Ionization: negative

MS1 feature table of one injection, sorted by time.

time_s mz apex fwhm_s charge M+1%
1078 103.921 2.7e1 24 - -
1078 335.797 2.6e1 6 - -
1078 171.876 1.4e1 6 - -
1078 368.764 1.2e1 4 - -
1078 326.819 3.0e1 7 - -
1078 162.935 1.8e1 3 - -
1078 778.555 1.3e1 6 - -
1079 537.715 3.5e1 13 - -
1079 566.703 3.5e1 10 - -
1079 138.907 3.0e1 10 - -
1079 261.868 2.1e1 4 - -
1079 751.581 2.0e1 6 - -
1079 833.491 1.5e1 6 - -
1079 755.576 2.9e1 3 - -
1079 712.603 2.0e1 4 - -
1080 654.640 4.3e1 7 - -
1080 379.788 4.3e1 5 - -
1080 759.586 3.5e1 5 - -
1080 336.793 3.2e1 7 - -
1080 788.567 3.0e1 6 - -
1080 533.715 3.0e1 5 - -
1080 182.896 2.7e1 5 - -
1080 493.719 1.9e1 9 - -
1081 336.858 4.4e1 5 - -
1081 230.869 2.1e1 5 - -
1081 608.649 1.8e1 4 - -
1081 100.955 1.4e1 7 - -
1081 673.633 2.8e1 7 - -
1081 375.796 2.5e1 6 - -
1081 681.633 2.1e1 4 - -
1081 695.614 1.7e1 9 - -
1081 524.697 1.4e1 4 - -
1081 188.932 1.2e1 5 - -
1081 574.735 1.1e1 4 - -
1082 738.570 1.6e1 5 - -
1082 295.836 1.2e1 3 - -
1082 364.797 4.5e1 7 - -
1082 465.778 1.3e1 5 - -
1082 657.626 1.1e1 2 - -
1083 116.930 2.9e1 12 - -
1083 703.650 2.3e1 4 - -
1083 375.788 2.0e1 8 - -
1083 648.624 1.6e1 5 - -
1083 481.726 1.4e1 5 - -
1083 521.699 1.9e1 4 - -
1083 105.932 1.2e1 4 - -
1084 658.639 3.8e1 6 - -
1084 494.719 2.1e1 3 - -
1084 700.613 1.4e1 4 - -
1084 656.632 1.3e1 5 - -
1084 905.478 9.1e0 4 - -
1084 334.793 4.4e1 3 - -
1084 207.834 2.2e1 5 - -
1084 693.586 1.7e1 5 - -
1084 681.645 1.2e1 4 - -
1084 129.933 7.8e0 6 - -
1085 408.785 3.3e1 9 - -
1085 638.630 2.1e1 4 - -
1085 714.645 1.3e1 4 - -
1085 710.562 1.2e1 4 - -
1085 162.936 1.0e1 4 - -
1085 757.575 1.4e1 8 - -
1086 216.872 1.3e1 5 - -
1086 847.492 1.1e1 4 - -
1086 542.720 1.5e1 3 - -
1086 624.661 1.0e1 7 - -
1086 530.713 8.1e0 5 - -
1087 334.787 3.7e1 9 - -
1087 671.646 3.2e1 5 - -
1087 362.796 2.3e1 6 - -
1087 274.859 1.2e1 5 - -
1087 508.722 1.1e1 5 - -
1087 134.988 9.5e0 8 - -
1087 379.785 2.0e1 3 - -
1087 183.011 1.9e1 5 - -
1087 332.809 1.6e1 4 - -
1087 683.643 1.3e1 6 - -
1087 100.955 1.1e1 8 - -
1087 670.625 9.1e0 4 - -
1087 645.625 8.1e0 4 - -
1088 679.632 1.2e1 5 - -
1088 697.631 1.0e1 4 - -
1088 147.942 6.1e0 5 - -
1088 145.929 3.5e1 9 - -
1088 605.651 1.6e1 4 - -
1088 175.866 9.3e0 3 - -
1088 213.871 5.6e0 3 - -
1088 105.940 5.3e0 5 - -
1089 508.707 2.2e1 4 - -
1089 521.728 1.3e1 4 - -
1089 420.786 2.3e1 3 - -
1089 652.660 1.5e1 5 - -
1089 704.628 1.1e1 3 - -
1089 134.870 8.4e0 6 - -
1090 346.797 1.3e1 5 - -
1090 146.885 1.3e1 4 - -
1090 152.899 2.2e1 6 - -
1090 291.806 1.1e1 2 - -
1091 308.870 7.9e0 5 - -
1091 792.529 5.1e0 4 - -
1091 435.722 1.4e1 6 - -
1091 459.740 1.2e1 9 - -
1091 582.715 1.0e1 5 - -
1091 440.816 5.1e0 5 - -
1092 174.880 2.6e1 7 - -
1092 152.895 2.5e1 16 - -
1092 613.692 1.4e1 3 - -
1092 455.773 1.1e1 4 - -
1092 599.732 6.1e0 4 - -
1092 162.932 8.1e0 4 - -
1092 259.874 6.1e0 4 - -
1093 352.852 3.6e1 5 - -
1093 303.873 1.2e1 4 - -
1093 290.794 1.1e1 4 - -
1093 319.796 1.0e1 9 - -
1093 527.684 7.1e0 5 - -
1093 578.696 6.1e0 5 - -
1093 117.933 1.3e1 6 - -
1093 180.897 1.1e1 6 - -
1093 105.936 7.4e0 7 - -
1093 191.936 6.1e0 3 - -
1093 448.734 4.1e0 3 - -
1094 362.786 1.1e1 4 - -
1094 264.866 1.0e1 4 - -
1094 128.926 7.6e0 5 - -
1094 340.849 6.1e0 4 - -
1094 205.863 5.7e0 5 - -
1094 453.784 3.0e1 7 - -
1094 190.870 1.0e1 4 - -
1094 129.880 8.1e0 11 - -
1095 134.866 7.1e0 4 - -
1095 582.658 5.1e0 5 - -
1095 639.621 5.1e0 4 - -
1095 545.670 3.0e0 7 - -
1095 144.941 8.1e0 5 - -
1096 174.875 2.7e1 5 1 17
1096 253.825 7.1e0 4 - -
1096 171.879 1.1e1 6 - -
1096 100.958 6.1e0 4 - -
1097 387.797 6.1e0 5 - -
1097 364.800 1.6e1 5 - -
1097 523.724 7.1e0 5 - -
1097 118.995 6.1e0 4 - -
1098 545.670 3.0e0 7 - -
1098 307.856 4.2e1 3 - -
1098 352.850 2.9e1 6 - -
1098 416.787 9.1e0 4 - -
1098 305.857 6.1e0 8 - -
1098 117.928 6.1e0 4 - -
1099 218.873 3.0e1 5 - -
1099 188.936 7.1e0 4 - -
1100 217.861 3.4e1 3 - -
1100 180.901 1.2e1 5 - -
1100 178.980 1.1e1 5 - -
1100 215.823 4.1e0 4 - -
1101 263.862 4.5e1 3 - -
1101 335.794 1.2e1 3 - -
1101 146.887 4.1e0 6 - -
1101 219.871 1.2e1 4 - -
1102 145.933 2.1e1 12 - -
1102 334.794 2.1e1 6 - -
1102 116.929 1.7e1 15 - -
1102 140.897 4.1e0 4 - -
1102 307.857 4.4e1 11 - -
1102 103.919 2.1e1 9 - -
1102 570.707 1.7e1 4 - -
1102 336.859 1.7e1 4 - -
1103 262.861 2.9e1 10 - -
1103 290.796 1.0e1 4 - -
1103 164.891 9.1e0 5 - -
1103 218.862 2.6e1 3 - -
1103 172.873 8.5e0 9 - -
1103 117.932 8.1e0 5 - -
1103 118.992 7.1e0 3 - -
1103 409.798 4.1e0 3 - -
1104 364.806 1.3e1 5 - -
1104 146.897 7.7e0 6 - -
1104 174.879 2.5e1 5 - -
1104 459.728 7.1e0 6 - -
1105 101.943 9.6e0 6 - -
1105 160.893 8.5e0 5 - -
1105 568.700 7.1e0 3 - -
1105 599.716 5.1e0 4 - -
1105 612.677 3.0e0 4 - -
1105 190.929 4.3e1 6 - -
1105 566.713 8.1e0 5 - -
1106 273.799 4.1e0 6 - -
1106 417.812 3.0e0 4 - -
1106 578.682 4.8e0 5 - -
1107 218.868 2.3e1 2 - -
1107 508.716 6.1e0 4 - -
1107 190.883 5.1e0 3 - -
1107 521.763 5.1e0 4 - -
1107 759.621 3.0e0 4 - -
1107 453.795 1.4e1 5 - -
1107 159.895 1.2e1 7 - -
1108 105.939 9.1e0 4 - -
1108 530.733 4.1e0 4 - -
1108 555.656 3.0e0 5 - -
1108 312.817 2.0e0 4 - -
1109 129.876 5.1e0 5 - -
1109 539.703 4.1e0 6 - -
1109 164.897 7.7e0 9 - -
1109 419.774 2.0e0 7 - -
1110 183.015 1.3e1 4 - -
1110 429.805 3.0e0 3 - -
1110 738.605 3.0e0 4 - -
1110 541.702 8.5e0 3 - -
1110 178.973 8.1e0 3 - -
1110 642.601 2.0e0 4 - -
1111 595.672 2.0e0 5 - -
1112 174.882 1.7e1 10 - -
1112 375.797 6.1e0 3 - -
1112 300.876 4.1e0 4 - -
1112 611.167 3.0e0 2 - -
1112 773.551 2.0e0 4 - -
1112 231.869 2.0e0 5 - -
1112 101.939 1.2e1 5 - -
1112 134.869 8.4e0 9 - -
1113 648.636 3.0e0 4 - -
1113 664.581 2.0e0 5 - -
1113 146.939 3.7e1 6 - -
1113 453.789 1.5e1 5 - -
1113 145.928 1.1e1 7 - -
1113 117.936 5.1e0 7 - -
1113 100.931 5.0e0 3 - -
1114 206.972 2.3e1 6 - -
1114 420.796 7.1e0 4 - -
1114 421.794 5.1e0 7 - -
1114 118.944 5.1e0 5 - -
1114 375.792 4.1e0 5 - -
1115 262.861 2.5e1 5 - -
1115 247.824 5.1e0 3 - -
1115 294.846 2.0e0 4 - -
1115 134.988 1.2e1 7 - -
1115 323.893 3.0e0 4 - -
1116 116.926 1.7e1 11 - -
1116 130.897 5.1e0 6 - -
1117 118.995 8.1e0 4 - -
1117 496.728 6.1e0 5 - -
1117 309.844 2.0e0 4 - -
1117 218.866 1.8e1 8 - -
1117 379.772 7.1e0 4 - -
1117 574.676 4.1e0 4 - -
1118 157.932 4.1e0 4 - -
1118 566.696 4.1e0 8 - -
1118 165.909 4.1e0 5 - -
1118 180.901 9.1e0 6 - -
1118 615.700 7.1e0 4 - -
1118 572.729 6.0e0 5 - -
1118 537.714 5.1e0 7 - -
1119 162.984 1.3e1 7 - -
1119 159.890 7.1e0 5 - -
1119 144.901 5.1e0 5 - -
1119 145.880 4.1e0 3 - -
1119 363.818 3.0e0 4 - -
1119 654.646 3.0e0 4 - -
1119 540.695 3.0e0 5 - -
1119 497.712 3.0e0 4 - -
1119 190.931 2.7e1 9 - -
1119 183.011 1.1e1 3 - -
1119 228.807 3.3e0 4 - -
1120 262.858 1.7e1 6 - -
1120 145.932 1.3e1 4 - -
1120 184.892 4.1e0 4 - -
1120 544.770 2.0e0 5 - -
1121 162.892 1.6e1 4 - -
1121 103.921 1.6e1 11 1 13
1121 134.986 9.1e0 3 - -
1121 132.868 6.1e0 8 - -
1122 173.872 3.5e1 5 - -
1123 178.851 4.1e0 3 - -
1123 129.935 3.0e0 4 - -
1124 130.889 4.1e0 6 - -
1124 434.818 3.0e0 4 - -
1124 566.678 2.0e0 5 - -
1124 174.875 1.4e1 6 - -
1124 117.925 6.1e0 3 - -
1124 214.831 4.1e0 5 - -
1124 694.627 2.0e0 5 - -
1125 118.942 3.0e0 4 - -
1125 178.977 1.3e1 4 - -
1125 421.798 5.1e0 5 - -
1125 435.707 3.0e0 5 - -
1126 162.896 1.7e1 14 - -
1126 162.986 1.6e1 3 - -
1126 234.916 9.1e0 4 - -
1126 229.006 6.1e0 4 - -
1127 206.970 2.5e1 5 - -
1127 160.891 1.3e1 8 - -
1127 150.919 9.1e0 6 - -
1127 380.814 3.0e0 5 - -
1127 223.916 3.0e0 6 - -
1128 218.866 1.5e1 4 - -
1128 326.831 4.1e0 4 - -
1128 104.924 2.0e0 11 - -
1128 611.117 3.0e0 6 - -
1128 144.940 3.0e0 3 - -
1128 132.875 2.6e0 4 - -
1129 156.895 1.1e1 6 - -
1129 615.698 5.1e0 4 - -
1129 114.950 3.0e0 3 - -
1129 134.981 7.8e0 4 - -
1130 145.930 1.2e1 4 - -
1130 115.920 6.1e0 4 - -
1130 129.934 4.1e0 4 - -
1130 586.696 3.0e0 4 - -
1131 262.858 1.5e1 5 - -
1131 429.811 5.1e0 4 - -
1131 128.928 4.1e0 5 - -
1132 246.880 2.0e0 5 - -
1132 116.926 1.8e1 6 - -
1132 217.865 1.7e1 5 - -
1132 263.868 1.7e1 10 - -
1132 401.823 3.0e0 7 - -
1133 163.924 2.0e0 4 - -
1134 174.879 8.6e0 3 - -
1134 541.713 4.1e0 6 - -
1134 455.782 3.0e0 4 - -
1135 574.668 5.1e0 4 - -
1135 447.793 4.1e0 2 - -
1135 350.848 3.1e0 4 - -
1135 183.015 1.6e1 12 - -
1136 217.859 2.1e1 7 - -
1136 172.873 5.1e0 10 - -
1136 130.886 5.1e0 4 - -
1136 148.898 3.0e0 6 - -
1136 116.930 2.0e1 4 - -
1137 173.872 2.7e1 10 - -
1137 206.975 1.7e1 4 - -
1137 118.993 8.1e0 9 - -
1137 105.936 6.7e0 4 - -
1137 117.931 4.0e0 3 - -
1137 156.897 1.0e1 5 - -
1138 150.914 1.0e1 6 - -
1138 115.919 4.1e0 4 - -
1139 145.931 1.2e1 6 - -
1139 174.877 1.4e1 5 - -
1139 134.988 1.3e1 8 - -
1140 101.939 6.1e0 6 - -
1140 177.925 2.0e0 5 - -
1140 104.927 4.1e0 8 - -
1141 116.927 1.6e1 5 - -
1141 321.030 2.0e0 4 - -
1141 190.931 3.0e1 7 - -
1142 162.985 1.3e1 6 - -
1142 100.957 8.2e0 5 - -
1142 300.866 2.0e0 3 - -
1143 118.992 9.7e0 4 - -
1143 158.898 6.1e0 3 - -
1143 183.015 2.1e1 13 - -
1143 469.777 9.3e0 5 - -
1143 152.909 9.1e0 5 - -
1144 183.011 1.6e1 9 - -
1144 307.849 1.6e1 12 - -
1144 115.923 4.2e0 3 - -
1144 297.809 3.0e0 4 - -
1144 146.939 2.1e1 11 - -
1144 350.850 4.1e0 3 - -
1145 134.988 1.1e1 4 - -
1145 130.891 6.1e0 5 - -
1145 100.952 4.3e0 4 - -
1145 640.588 2.0e0 4 - -
1146 158.893 1.1e1 4 - -
1147 469.770 1.4e1 5 - -
1147 145.933 1.1e1 4 - -
1147 178.850 4.4e0 4 - -
1147 114.952 3.0e0 4 - -
1147 582.713 3.0e0 5 - -
1147 580.715 2.0e0 5 - -
1147 147.897 3.0e0 3 - -
1148 187.848 3.0e0 3 - -
1149 160.890 6.5e0 4 - -
1149 100.932 4.1e0 5 - -
1149 319.788 2.0e0 4 - -
1150 234.857 2.3e0 4 - -
1150 611.139 2.0e0 4 - -
1151 217.863 1.2e1 5 - -
1151 101.946 5.1e0 6 - -
1151 213.859 2.0e0 5 - -
1151 375.787 2.0e0 3 - -
1152 190.924 2.5e1 5 - -
1152 116.929 1.9e1 25 - -
1152 162.894 1.6e1 3 - -
1152 183.010 1.3e1 3 - -
1152 174.879 1.0e1 12 - -
1152 118.995 9.1e0 3 - -
1153 162.981 1.4e1 8 - -
1153 105.935 9.1e0 4 - -
1153 146.895 6.4e0 5 - -
1153 396.833 4.1e0 4 - -
1153 576.712 2.0e0 4 - -
1154 160.893 1.3e1 12 - -
1154 138.014 7.1e0 4 - -
1154 401.798 4.2e0 4 - -
1154 178.973 9.1e0 4 - -
1155 230.874 3.0e0 6 - -
1155 146.938 2.4e1 9 - -
1155 352.851 1.6e1 4 - -
1155 189.875 2.0e0 4 - -
